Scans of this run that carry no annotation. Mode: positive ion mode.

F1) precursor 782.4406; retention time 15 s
(782.4401, 158)
(780.4468, 139)
(666.5253, 88)
(664.5280, 91)
(606.5691, 100)
(550.6074, 149)
(548.6098, 232)
(546.6129, 145)
(490.6519, 332)
(488.6548, 251)
(434.6895, 214)
(432.6935, 547)
(430.6971, 521)
(428.6989, 116)
(376.7323, 102)
(374.7342, 353)
(372.7377, 504)
(370.7420, 170)
(316.7773, 238)
(314.7786, 355)
(312.7817, 179)
(258.8174, 427)
(256.8208, 1000)
(254.8229, 773)
(198.8623, 306)
(196.8655, 325)
(138.9070, 112)
(80.9491, 117)

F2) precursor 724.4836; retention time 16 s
(668.5218, 73)
(490.6501, 161)
(434.6881, 84)
(432.6933, 240)
(430.6956, 181)
(428.6992, 74)
(376.7302, 80)
(374.7361, 197)
(372.7361, 256)
(370.7375, 112)
(365.1078, 100)
(316.7773, 153)
(314.7780, 238)
(312.8714, 77)
(312.7838, 166)
(310.8781, 84)
(308.8760, 74)
(258.8183, 592)
(256.8202, 1000)
(254.8226, 806)
(250.9194, 80)
(200.8597, 100)
(198.8629, 312)
(196.8651, 307)
(140.9042, 101)
(138.9085, 139)
(135.0021, 401)
(80.9497, 115)

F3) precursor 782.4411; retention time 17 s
(782.4428, 99)
(780.4435, 92)
(664.5309, 84)
(606.5712, 146)
(550.6073, 161)
(548.6104, 194)
(546.6127, 152)
(492.6500, 140)
(490.6513, 291)
(488.6557, 234)
(434.6913, 245)
(432.6936, 543)
(430.6967, 452)
(428.7014, 124)
(376.7311, 146)
(374.7354, 372)
(372.7370, 448)
(370.7401, 157)
(316.7763, 203)
(314.7800, 292)
(312.7823, 158)
(258.8171, 402)
(256.8209, 1000)
(254.8236, 590)
(198.8615, 343)
(196.8654, 281)
(138.9070, 82)
(80.9489, 128)

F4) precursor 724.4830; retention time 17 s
(550.5991, 101)
(548.6066, 92)
(434.6940, 93)
(432.6942, 325)
(430.6980, 223)
(428.6926, 78)
(376.7363, 86)
(374.7325, 261)
(372.7388, 244)
(370.7421, 154)
(365.1021, 79)
(318.7774, 67)
(316.7768, 109)
(314.7795, 259)
(312.8750, 84)
(312.7809, 131)
(310.8658, 65)
(258.8183, 475)
(256.8199, 1000)
(254.8216, 738)
(200.8594, 120)
(198.8599, 358)
(196.8653, 451)
(140.9029, 80)
(138.9058, 135)
(135.0031, 211)
(82.9469, 83)
(80.9491, 220)

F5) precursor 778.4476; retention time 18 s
(608.5685, 72)
(606.5674, 73)
(604.5739, 102)
(548.6123, 179)
(546.6171, 175)
(544.6213, 72)
(490.6523, 346)
(488.6531, 344)
(486.6579, 100)
(434.6941, 66)
(432.6945, 364)
(430.6969, 643)
(428.6999, 302)
(374.7358, 186)
(372.7374, 414)
(370.7402, 376)
(365.1064, 140)
(316.7784, 105)
(314.7785, 318)
(312.7816, 214)
(258.8182, 289)
(256.8209, 771)
(254.8241, 1000)
(198.8628, 302)
(196.8661, 385)
(138.9057, 99)
(135.0020, 93)
(80.9493, 117)

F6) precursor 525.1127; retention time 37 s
(363.0570, 126)
(327.0635, 42)
(310.0500, 81)
(309.0490, 526)
(291.0373, 245)
(281.0583, 91)
(264.0407, 31)
(263.0431, 131)
(256.0420, 110)
(255.0381, 716)
(241.0201, 31)
(239.0304, 36)
(238.0310, 77)
(237.0283, 1000)
(235.0454, 36)
(219.0174, 268)
(209.0320, 192)
(207.0223, 38)
(201.0138, 39)
(191.0232, 157)
(173.0135, 86)

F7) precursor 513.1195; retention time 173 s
(367.0516, 48)
(280.0413, 74)
(279.0455, 642)
(249.0600, 48)
(208.0283, 67)
(207.0240, 1000)
(197.0404, 39)
(179.0317, 51)
(135.0033, 180)

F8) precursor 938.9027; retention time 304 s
(938.9014, 1000)
(934.3994, 132)
(932.1466, 78)
(923.6600, 119)
(923.4038, 181)
(923.1594, 315)
(922.9016, 214)
(922.6470, 159)
(903.3897, 126)
(902.6523, 109)
(902.4081, 90)
(902.1456, 234)
(901.8961, 237)
(895.1409, 84)
(894.8994, 126)
(863.1346, 102)
(862.6321, 87)
(277.0860, 113)
(270.1804, 80)
(261.1320, 78)
(260.1250, 540)
(213.0866, 142)
(196.0608, 92)
(185.0917, 75)
(171.1125, 84)
(169.1324, 86)
(143.1169, 89)
(86.0970, 86)

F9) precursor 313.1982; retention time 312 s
(313.1992, 1000)
(271.1506, 109)
(149.0568, 88)
(149.0090, 83)
(105.0318, 51)

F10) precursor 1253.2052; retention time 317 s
(1253.2052, 1000)
(1251.2117, 52)
(1250.8604, 82)
(1250.5320, 86)
(1250.1979, 136)
(1249.8669, 101)
(1249.5270, 69)
(1247.5306, 90)
(1247.1995, 108)
(1246.8733, 75)
(1244.2104, 49)
(1243.8734, 56)
(1232.5394, 59)
(1232.2002, 76)
(1231.8680, 117)
(1231.5509, 103)
(1222.5326, 62)
(1222.1932, 54)
(1215.5166, 94)
(1214.8474, 54)
(1204.5227, 49)
(1204.1908, 52)
(1203.8633, 55)
(530.2695, 127)
(374.1723, 96)
(270.1808, 56)
(260.1235, 215)
(86.0971, 64)

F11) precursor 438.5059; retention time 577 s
(438.5036, 1000)

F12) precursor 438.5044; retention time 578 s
(438.5047, 1000)
(438.4397, 45)

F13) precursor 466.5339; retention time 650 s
(466.5349, 1000)

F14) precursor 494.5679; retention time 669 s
(494.5676, 1000)
(336.8035, 36)
(318.7940, 19)
(309.8169, 17)

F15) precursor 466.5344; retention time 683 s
(466.5356, 1000)

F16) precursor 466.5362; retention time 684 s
(466.5354, 1000)
(158.9656, 26)

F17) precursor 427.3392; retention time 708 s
(427.3411, 1000)
(425.2932, 87)
(203.0538, 60)
(135.0033, 88)
(90.9776, 55)

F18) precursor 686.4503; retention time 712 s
(686.4502, 1000)
(671.1124, 47)
(158.9646, 37)

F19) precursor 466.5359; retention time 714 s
(466.5349, 1000)
(466.4680, 45)

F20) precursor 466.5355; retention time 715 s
(466.5356, 1000)
(135.0023, 66)

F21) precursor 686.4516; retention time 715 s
(686.4481, 1000)
(683.4381, 48)
(672.1230, 52)
(671.1326, 63)
(481.2983, 43)
(475.2985, 41)
(158.9672, 46)

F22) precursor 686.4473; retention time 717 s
(686.4526, 1000)
(670.7722, 63)
(559.5189, 42)
(475.2909, 40)
(132.9881, 38)

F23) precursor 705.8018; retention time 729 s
(705.8012, 1000)
(690.4706, 54)
(452.2740, 45)
(226.9536, 40)
(216.9200, 40)

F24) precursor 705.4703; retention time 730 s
(705.4667, 1000)
(690.7943, 48)
(690.4733, 67)
(690.1216, 55)
(510.3219, 46)
(481.3081, 51)
(226.9494, 54)
(203.0616, 47)
(135.0033, 51)

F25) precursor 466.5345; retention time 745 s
(466.5348, 1000)

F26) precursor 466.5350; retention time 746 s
(466.5347, 1000)
(242.2864, 50)
(135.0007, 55)

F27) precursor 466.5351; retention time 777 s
(466.5337, 1000)
(466.4586, 34)

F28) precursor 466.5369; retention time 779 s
(466.5346, 1000)
(158.9656, 37)
(135.0007, 52)

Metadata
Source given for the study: food metagenome
Instrument: maXis
This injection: setting: solid material, frozen; material: Olive_oil; food category: food_source_plant; method: C18 reverse phase UHPLC, ESI positive, Bruker maXis impact HD; extract: ethanol-water (19:1)
Study: GFOP - Food - Beverage - Data set 1
Tags: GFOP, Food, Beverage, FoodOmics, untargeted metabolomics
